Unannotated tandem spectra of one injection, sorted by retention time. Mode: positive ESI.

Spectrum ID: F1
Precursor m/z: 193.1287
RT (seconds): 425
MZ,RA
95.084,1556
96.080,1642
98.059,1128
103.053,1151
105.069,2375
106.064,4758
107.071,2110
108.080,4345
117.057,1196
118.064,3545
120.080,7499
122.095,1483
123.066,1952
124.038,1010
124.075,1406
132.080,3581
133.088,4240
134.095,1451
135.092,1988
136.112,1446
138.092,1525
148.111,5800
149.116,1114
150.091,4326
151.063,1770
151.086,1625
152.070,2389
154.074,1192
163.087,8974
164.071,1151
164.107,9999
166.086,1315
176.107,1957
178.122,955
179.093,1101
191.119,2242

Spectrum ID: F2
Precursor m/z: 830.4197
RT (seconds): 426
MZ,RA
188.144,664
213.088,486
230.114,9999
231.117,991
317.186,1831
329.182,745
345.181,4558
346.184,929
389.170,524
458.265,3371
459.270,954
557.333,2086
558.336,611

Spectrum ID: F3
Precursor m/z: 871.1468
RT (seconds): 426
MZ,RA
227.103,918
229.154,933
230.116,1452
244.129,1432
245.115,2719
312.198,513
326.172,2607
326.206,1703
342.183,819
344.182,9999
345.186,1638
358.201,527
360.190,869
440.248,612
441.254,741
455.266,669
472.241,720
473.276,5414
474.279,2556
478.233,577
483.296,1011
527.281,1132
572.348,527
583.322,1653
584.324,741
588.303,2179
589.309,605
607.277,798
624.377,570
653.364,2414
654.356,698
826.468,734
827.462,577
866.507,591
868.416,619
871.152,655

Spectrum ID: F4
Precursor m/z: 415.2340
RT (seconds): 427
MZ,RA
116.070,97
120.080,138
149.023,103
188.144,312
204.102,108
213.099,559
214.105,80
222.147,90
230.114,189
232.133,179
265.171,132
266.177,93
279.186,850
280.190,150
309.160,1885
310.162,389
313.170,79
317.184,215
324.184,98
327.185,156
345.180,285
346.184,83
372.171,110
397.226,79
411.246,123
413.222,91
415.238,9999

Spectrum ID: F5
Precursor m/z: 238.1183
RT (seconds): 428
MZ,RA
95.084,2153
107.066,892
109.074,9999
111.045,984
112.005,1692
116.051,1230
120.081,923
125.060,1323
136.106,892
138.996,1016
143.063,1661
144.045,1108
151.122,7109
152.130,4921
155.008,1046
160.111,1169
167.073,984
170.099,1507
176.089,923
179.155,1908
186.129,1016
191.084,1016
193.131,1046
193.171,1661
194.099,1169
194.177,1754
195.090,1016
195.181,1261
196.074,923
197.163,1016
202.074,1200
205.075,1200
214.126,984
223.170,1384
225.095,1384
235.217,1846

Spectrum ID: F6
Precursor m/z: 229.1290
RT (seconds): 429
MZ,RA
115.053,623
128.061,710
129.069,2477
141.069,1214
144.102,505
156.080,3066
170.097,625
184.076,2907
184.112,3576
185.115,497
212.107,9999
213.110,1598

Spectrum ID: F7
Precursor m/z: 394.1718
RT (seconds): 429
MZ,RA
130.064,503
162.092,459
176.107,627
205.134,7104
206.137,848
249.123,9999
250.127,1250

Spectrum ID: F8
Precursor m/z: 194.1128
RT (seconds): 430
MZ,RA
95.084,1067
96.080,2506
103.053,1769
105.069,2660
106.064,4185
107.049,962
107.072,2370
108.080,2396
115.053,3291
116.058,1373
118.064,2456
120.080,9999
121.086,1414
122.096,2633
123.067,1385
124.039,1592
124.075,1581
128.061,1023
130.066,1080
132.080,2861
133.088,4373
134.095,2242
138.090,2237
138.127,995
144.081,2272
148.111,5947
150.091,3054
150.127,1635
151.063,1558
152.071,3397
163.087,4398
164.107,5976
166.087,3274
172.112,1959
176.108,1216
178.123,1183

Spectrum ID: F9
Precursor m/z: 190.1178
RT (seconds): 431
MZ,RA
95.084,1285
96.080,4128
103.053,3630
105.069,3708
106.064,3298
107.049,2129
107.071,1294
108.080,1844
115.053,9999
116.056,1737
117.069,2944
118.065,2192
120.080,4812
124.040,1371
124.074,1367
128.062,1588
129.069,3586
130.065,3618
131.049,1575
132.080,3269
133.087,2910
134.095,1903
136.112,1290
138.091,1565
144.080,8349
145.064,1546
148.111,4438
150.091,3725
152.070,1764
160.113,4397
162.092,1384
163.087,9618
164.107,8861
166.087,1980
172.112,7485
176.107,1565

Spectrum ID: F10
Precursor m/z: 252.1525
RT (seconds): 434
MZ,RA
105.032,2345
108.044,497
116.049,1026
122.094,561
128.106,616
129.057,426
130.064,655
143.060,9999
144.064,782
150.092,403
156.044,1998
157.078,553
168.079,506
182.085,474
204.126,608
222.102,632

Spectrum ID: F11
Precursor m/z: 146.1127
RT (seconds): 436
MZ,RA
95.046,724
99.964,586
102.045,793
102.950,414
103.053,9999
103.909,483
104.056,1241
105.041,1483
105.069,1689
106.066,586
107.054,448
108.015,1413
108.078,793
115.054,1276
117.058,2345
118.062,1448
120.079,3620
121.085,862
122.096,552
129.925,724
131.050,3000
143.070,552
144.085,1000

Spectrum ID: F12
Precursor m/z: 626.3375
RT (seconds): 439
MZ,RA
116.071,3874
128.068,944
136.075,1393
147.076,1277
183.148,1756
196.134,1669
213.124,6659
215.139,1771
227.104,1872
229.155,9999
230.114,3366
230.156,2467
231.099,1712
231.148,784
244.130,2176
245.114,2163
252.156,813
253.191,856
261.121,1466
267.115,827
268.202,1379
283.165,1016
296.199,842
326.207,4863
327.209,2293
328.219,944
344.183,3266
352.261,987
360.192,3527
361.190,914
365.221,1205
381.182,813
401.190,1059
401.235,958
416.198,886
624.356,958

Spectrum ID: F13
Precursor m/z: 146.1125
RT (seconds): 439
MZ,RA
95.048,899
96.993,899
97.064,1011
101.039,1161
102.045,524
103.054,9999
104.055,1610
105.044,1199
105.954,1124
106.040,712
107.082,712
108.993,787
109.984,1311
113.039,487
114.918,674
116.050,1311
117.058,1199
118.065,2097
128.049,1124
130.067,1798
131.002,562
131.048,899
133.091,562
143.163,1236
143.980,973

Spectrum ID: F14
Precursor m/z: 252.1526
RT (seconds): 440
MZ,RA
104.047,3465
105.031,9999
106.070,2870
112.038,3762
115.052,2971
116.966,3168
120.083,3366
122.093,3662
125.030,3266
128.105,2772
129.111,3168
132.100,7620
134.973,5346
135.089,2772
143.061,8612
144.043,2870
145.087,2870
148.076,2870
148.993,3168
156.076,2673
158.061,2870
160.076,3662
160.114,2971
164.071,2870
174.125,3266
178.078,2673
178.096,5346
179.128,2772
196.109,2673
205.155,2772
208.102,2971
209.115,3465
223.124,3069
226.111,4058
249.123,3861
249.213,2870

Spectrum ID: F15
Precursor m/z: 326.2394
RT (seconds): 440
MZ,RA
96.079,854
100.075,569
116.967,461
120.080,792
124.074,917
128.070,1127
130.086,649
144.044,478
152.069,689
153.078,649
168.137,529
194.118,3679
195.126,1252
212.106,541
252.157,9999
253.159,552

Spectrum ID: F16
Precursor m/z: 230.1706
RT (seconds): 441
MZ,RA
103.053,649
115.053,2272
116.049,964
117.070,440
128.061,1872
129.069,3762
130.065,926
141.069,1208
143.073,636
144.044,2459
144.080,754
146.117,9999
147.120,1023
154.064,468
155.061,679
156.080,4121
157.083,541
167.073,546
168.081,494
170.095,576
172.111,836
182.095,430
184.076,2459
184.112,2517
185.116,619
200.070,458
212.107,5165
213.111,952
228.102,1919

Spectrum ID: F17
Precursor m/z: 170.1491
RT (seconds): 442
MZ,RA
96.080,1222
103.054,995
104.048,6879
108.014,1675
108.995,1041
109.100,1222
110.082,1448
111.067,1267
113.035,995
115.057,995
118.065,9096
123.005,1357
123.094,1041
124.074,1675
124.106,995
125.070,1041
126.078,1222
128.050,6288
128.118,1222
129.044,995
129.068,2353
130.012,1493
130.066,1177
132.045,9999
134.019,1086
137.104,1312
138.115,1086
140.061,1357
141.015,1855
145.074,1312
146.060,1720
151.015,1041
154.063,1131
157.989,1086
160.096,1357
168.084,1131

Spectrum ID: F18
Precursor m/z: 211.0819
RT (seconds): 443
MZ,RA
95.083,1741
98.059,7455
100.075,1455
103.053,2026
105.069,1247
106.064,1662
110.063,1402
114.091,2832
115.053,6884
116.051,1741
116.059,1532
125.047,1559
127.052,2259
127.085,1299
128.062,5712
129.045,1247
129.070,9999
134.062,1506
138.126,2077
141.068,3220
142.067,1610
143.072,2546
154.074,3064
155.051,1350
155.071,2312
156.081,7245
165.070,1688
168.084,1637
169.078,6962
170.095,1532
171.104,1662
182.099,1324
183.150,1870
184.077,5922
184.113,8261
193.077,2754

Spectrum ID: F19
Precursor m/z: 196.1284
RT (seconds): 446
MZ,RA
95.067,2583
95.084,852
96.079,1199
105.043,440
105.069,3713
106.064,5385
107.072,3017
107.084,2208
108.043,1113
108.080,7665
109.084,725
110.059,429
120.080,4138
121.087,1747
122.095,2375
124.075,530
124.111,439
133.100,1651
134.096,3549
135.068,1119
135.103,3750
136.075,1532
136.110,1040
140.070,9999
141.074,712
148.111,1000
150.091,1163
150.127,9311
151.130,983
152.070,428
153.078,1070
160.112,572
163.099,1506
164.107,2324
178.122,5439
194.116,455

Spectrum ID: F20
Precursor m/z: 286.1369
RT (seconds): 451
MZ,RA
114.090,7729
115.094,530
116.048,1283
120.080,853
129.101,680
143.060,9999
144.064,723
160.022,448
192.090,420
193.096,444
204.088,487
211.144,477
221.093,492
224.119,4123
225.120,718
252.114,9623
253.118,4104
254.126,1046
266.049,733
284.139,2527
286.141,2536

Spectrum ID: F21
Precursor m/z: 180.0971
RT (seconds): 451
MZ,RA
103.054,6342
104.057,581
105.044,568
106.064,514
108.080,1101
120.080,9999
121.064,574
121.085,1355
136.111,943
164.107,713

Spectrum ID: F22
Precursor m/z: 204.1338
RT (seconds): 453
MZ,RA
103.007,1908
103.054,7226
105.033,1965
105.055,1445
105.071,2023
115.053,4045
118.064,2023
120.080,9999
123.003,2196
123.957,1561
125.006,2023
127.055,1792
132.044,1445
133.055,1503
145.051,2023
149.005,2600
149.057,2023
150.000,1503
150.089,1676
151.070,1561
154.948,1445
155.058,4797
155.078,2485
156.053,1734
157.007,1849
158.069,1792
160.018,1734
165.022,4624
173.109,2485
178.077,1965
179.065,2717
186.070,1618
189.103,1445
190.077,2773
191.084,2544
196.098,1503

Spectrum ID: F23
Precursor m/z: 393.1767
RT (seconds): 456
MZ,RA
128.070,1300
186.128,723
201.139,411
212.107,482
214.123,787
229.133,533
258.112,1204
275.139,8344
276.143,1195
291.082,569
292.090,9999
293.093,1799
320.085,2326
321.087,400
393.181,426

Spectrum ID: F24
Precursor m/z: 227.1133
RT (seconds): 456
MZ,RA
115.053,8176
116.056,1104
117.069,1725
127.054,4634
128.062,2256
129.069,4333
130.065,3565
140.049,2453
141.069,2069
142.066,1071
143.074,2240
144.081,4570
146.118,2248
153.069,2232
154.064,6703
155.060,3451
155.084,2453
156.081,2902
165.068,1194
167.073,6048
168.080,1226
170.096,1006
171.091,4178
172.113,2460
180.080,1104
181.078,1030
182.060,2126
182.096,9999
183.099,1839
184.112,1332
199.086,2739
199.123,1578
200.071,1610
200.109,1006
210.092,1701
212.107,2869

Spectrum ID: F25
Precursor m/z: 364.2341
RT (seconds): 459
MZ,RA
98.005,337
105.069,1117
112.073,362
118.064,274
120.080,1578
121.028,262
128.070,299
129.069,804
129.105,368
130.065,474
130.085,1853
131.091,337
140.142,1853
147.056,330
147.077,524
148.081,262
148.112,393
157.101,555
162.103,773
168.139,418
170.060,455
175.111,1428
176.114,306
188.070,911
190.134,5751
191.138,767
196.132,705
203.154,362
244.129,306
248.127,337
253.226,2040
254.229,493
277.153,437
281.221,530
311.109,281
364.237,9999

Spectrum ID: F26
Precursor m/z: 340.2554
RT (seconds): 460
MZ,RA
100.075,1835
103.055,2097
105.033,2510
120.081,7265
121.009,4006
126.035,1985
128.070,4382
130.066,2959
131.048,1798
134.956,9999
144.042,2135
158.092,2023
188.141,2023
195.091,1498
202.079,1498
207.113,1498
220.091,1947
226.107,1610
227.119,2697
238.123,1722
243.084,1610
244.136,1722
248.106,3332
250.122,1535
254.128,1722
257.166,1686
265.137,2322
279.148,1573
282.099,1573
293.164,5131
294.168,1535
308.153,1798
312.207,3857
321.132,2023
321.161,2285
337.257,1498

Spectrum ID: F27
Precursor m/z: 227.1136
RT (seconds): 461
MZ,RA
115.054,2058
117.068,473
127.053,3069
128.060,976
129.069,1258
140.049,1279
141.070,779
143.073,1598
144.080,2732
146.117,558
152.061,580
153.069,819
154.065,3828
155.061,2455
155.085,1125
156.080,1005
165.069,539
167.074,1586
170.095,517
171.092,3200
172.095,477
180.081,424
181.077,545
182.059,584
182.096,9999
183.100,1653
184.112,438
199.086,2106
199.124,614
212.107,603

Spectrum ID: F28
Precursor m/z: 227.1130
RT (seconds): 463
MZ,RA
103.053,507
104.048,630
115.053,2195
117.070,484
127.053,2998
128.061,923
129.069,1850
130.065,675
135.055,414
140.049,1074
141.070,734
143.072,1676
144.081,2101
146.117,552
153.068,1093
154.065,3457
155.062,1086
155.084,906
156.080,1265
165.069,427
167.074,1244
170.095,529
171.092,3547
172.075,707
172.094,539
182.059,615
182.096,9999
183.100,1394
184.112,573
199.087,2356
199.122,702
212.107,427

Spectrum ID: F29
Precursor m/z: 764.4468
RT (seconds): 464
MZ,RA
140.142,735
147.076,875
169.134,1094
184.133,503
244.129,9999
245.132,998
253.227,1816
281.222,2749
282.226,622
297.217,632
325.213,498
378.275,754
440.250,1732
477.343,1039

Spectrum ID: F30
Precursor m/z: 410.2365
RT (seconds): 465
MZ,RA
105.034,521
116.069,1285
120.080,2328
129.069,478
144.044,1077
168.137,669
210.102,460
211.143,478
211.180,738
214.089,373
214.123,408
215.117,504
218.115,2988
219.116,903
224.063,521
227.118,382
231.186,469
239.174,530
240.182,460
263.103,460
266.126,1120
267.126,521
270.194,617
279.189,591
349.264,1294
350.240,452
370.160,400
372.179,478
378.180,478
388.238,1382
389.246,400
393.256,469
397.227,443
406.248,747
407.253,434
410.240,9999

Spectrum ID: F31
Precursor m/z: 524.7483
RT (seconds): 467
MZ,RA
116.070,405
146.117,3525
147.118,491
204.138,4243
205.143,676
212.103,567
229.154,3222
232.133,2213
264.159,9999
265.161,1367
391.179,544
409.192,762
452.180,668
516.240,737

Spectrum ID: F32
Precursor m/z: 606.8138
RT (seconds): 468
MZ,RA
136.075,745
183.150,468
184.133,601
196.131,493
211.144,565
213.087,895
217.134,673
227.102,709
229.155,1958
230.113,9999
231.117,1267
247.129,462
252.135,504
259.178,420
303.205,480
326.209,655
331.200,829
337.224,871
342.182,493
344.179,2204
360.192,402
365.216,1279
455.266,517
583.327,571
584.328,504
594.317,486
606.812,630

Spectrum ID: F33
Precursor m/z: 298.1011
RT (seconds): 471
MZ,RA
95.084,2416
101.004,2359
101.950,2079
102.954,2585
105.033,4045
105.070,1910
115.053,9999
117.056,2135
123.020,1798
125.060,1854
128.060,1966
130.064,3203
131.050,1854
132.044,2079
137.092,2641
144.080,2191
157.075,1798
172.039,2472
177.079,1798
181.011,3259
192.097,2359
193.100,3371
194.107,2135
203.084,2416
220.087,3989
231.181,1798
236.110,2922
236.197,1798
238.147,1910
243.090,2023
250.116,2023
257.242,1854
263.028,2978
282.052,3484
283.202,2135
295.184,2697

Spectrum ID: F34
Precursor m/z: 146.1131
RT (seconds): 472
MZ,RA
100.110,1081
101.931,450
102.045,946
103.007,1487
103.053,9999
103.077,1261
104.057,810
105.046,810
111.061,1126
114.985,1171
115.054,1036
116.908,766
117.056,2522
117.101,405
118.065,2387
124.038,1036
131.048,2387
144.080,676

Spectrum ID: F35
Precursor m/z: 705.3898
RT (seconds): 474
MZ,RA
110.069,782
116.070,807
126.054,633
129.101,659
183.149,2013
188.144,832
196.131,882
204.139,659
205.134,1267
211.144,3615
213.121,1193
215.137,2671
229.154,3725
230.115,3676
233.128,9999
234.131,1019
315.206,845
326.208,2832
330.181,2087
338.244,1255
351.146,3913
372.174,782
379.141,969
379.176,633
382.233,1267
383.236,795
412.253,1230
449.259,1627
450.259,770
476.195,832
477.187,621
477.248,2571
478.254,1516
631.282,659
703.432,633
705.396,4074

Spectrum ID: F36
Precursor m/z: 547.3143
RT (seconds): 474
MZ,RA
116.069,970
119.085,928
120.079,1160
129.103,949
147.077,1308
184.135,1477
188.144,1139
212.107,3840
217.132,2025
230.115,1286
232.135,1350
239.213,1730
244.132,2131
245.114,7973
246.115,2427
252.129,949
252.155,1118
253.161,1055
255.114,1076
259.085,1055
267.208,970
275.175,992
280.144,9999
281.149,1139
283.110,949
283.169,992
286.140,2447
308.138,4873
320.125,6118
338.243,1034
342.179,1603
343.180,1055
348.189,1055
354.237,1034
383.228,970
455.267,1518

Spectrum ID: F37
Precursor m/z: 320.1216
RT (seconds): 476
MZ,RA
101.058,577
103.052,562
105.067,606
111.043,858
116.970,947
120.078,1020
124.074,636
130.065,843
134.979,562
143.060,1760
144.043,828
144.067,1286
150.089,814
154.956,710
162.975,1434
166.077,577
167.063,754
168.068,518
172.080,991
186.115,518
194.098,710
198.091,592
200.074,828
206.098,547
218.097,858
220.107,769
222.123,621
223.138,754
235.097,961
251.152,1213
270.185,1124
279.150,5043
306.157,976
317.259,606
318.228,680
320.125,9999

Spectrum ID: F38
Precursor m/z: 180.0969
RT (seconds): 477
MZ,RA
101.001,490
103.054,3806
106.064,948
108.080,2400
109.083,542
115.053,413
117.070,471
118.066,561
120.080,9999
121.065,671
121.087,2607
129.068,458
134.095,432
136.111,4038
137.115,477
164.109,1651

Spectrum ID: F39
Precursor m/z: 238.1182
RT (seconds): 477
MZ,RA
95.049,818
95.084,1942
103.053,2998
105.031,835
105.068,1533
111.044,971
117.057,1874
120.081,9999
126.035,1754
132.082,1022
138.078,784
142.037,886
145.074,1090
149.111,920
154.032,3357
162.079,954
163.086,971
173.105,1227
175.122,5414
176.129,3134
177.050,1005
178.055,920
179.120,1141
181.053,1141
189.103,1550
190.111,2351
191.117,1362
192.123,1670
195.058,2556
197.153,852
205.080,801
206.087,3237
207.090,835
208.103,1567
222.080,1329
223.090,1227

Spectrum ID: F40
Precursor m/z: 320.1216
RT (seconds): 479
MZ,RA
105.032,2076
110.071,846
120.060,1102
120.080,1846
121.007,1333
121.083,974
127.111,1000
128.052,1359
133.084,1179
134.956,923
136.077,1000
143.063,769
143.084,769
144.045,820
152.070,1153
157.100,948
159.093,897
162.973,1153
183.118,820
188.075,974
194.118,1410
195.110,820
199.124,897
216.099,820
230.133,948
236.107,1153
240.106,871
245.078,2614
247.122,820
270.178,1564
279.150,2127
299.250,2127
300.249,1333
301.260,820
317.113,795
320.126,9999

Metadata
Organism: Photorhabdus or Xenorhabdus
Mass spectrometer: impact
Preparation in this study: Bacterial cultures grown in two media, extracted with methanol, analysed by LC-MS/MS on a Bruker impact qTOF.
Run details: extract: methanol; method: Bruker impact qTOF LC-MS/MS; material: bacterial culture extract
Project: PhotoXeno Thai screen
